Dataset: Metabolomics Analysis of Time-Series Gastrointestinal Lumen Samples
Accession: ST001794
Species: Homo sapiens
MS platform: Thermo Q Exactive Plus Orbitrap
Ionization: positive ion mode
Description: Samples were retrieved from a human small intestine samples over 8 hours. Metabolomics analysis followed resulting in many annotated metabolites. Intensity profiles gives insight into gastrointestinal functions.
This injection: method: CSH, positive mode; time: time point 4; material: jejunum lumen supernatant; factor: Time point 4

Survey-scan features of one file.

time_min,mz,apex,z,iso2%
0.04,214.1165,1.1e5,-,-
0.07,135.1020,5.5e5,-,-
0.10,214.0349,4.3e5,-,-
0.15,198.1965,1.2e5,-,-
0.17,135.1021,5.9e5,-,-
0.18,214.0363,3.1e5,-,-
0.22,214.0330,5.0e5,-,-
0.22,214.0644,1.5e5,-,-
0.22,214.1130,1.4e5,-,-
0.24,196.1620,1.2e5,-,-
0.26,214.0364,2.8e5,-,-
0.27,135.1021,5.4e5,-,-
0.27,142.0043,2.5e5,-,-
0.28,198.1964,1.2e5,-,-
0.28,214.0302,2.9e5,-,-
0.30,125.9867,2.4e5,-,-
0.31,198.1786,1.8e5,-,-
0.31,196.1599,1.3e5,-,-
0.33,198.1968,1.1e5,-,-
0.36,214.1510,2.6e5,-,-
0.38,225.2102,5.4e5,-,-
0.38,415.1984,7.8e5,-,-
0.38,413.1832,3.8e5,-,-
0.38,568.2972,2.4e5,-,-
0.38,137.0464,2.4e5,-,-
0.38,370.1515,2.1e5,-,-
0.38,342.1423,1.7e5,-,-
0.38,257.1141,1.5e5,-,-
0.38,434.0769,1.3e5,-,-
0.38,343.3334,1.1e5,-,-
0.39,479.1205,7.9e5,1,-
0.39,236.1686,6.7e5,-,-
0.39,528.3013,6.2e5,1,-
0.39,166.0731,6.0e5,-,-
0.39,482.2958,5.9e5,1,-
0.39,120.0813,4.2e5,-,-
0.39,246.1347,4.1e5,-,-
0.39,625.1796,3.7e5,1,-
0.39,314.1726,3.5e5,-,-
0.39,367.1225,3.0e5,-,-
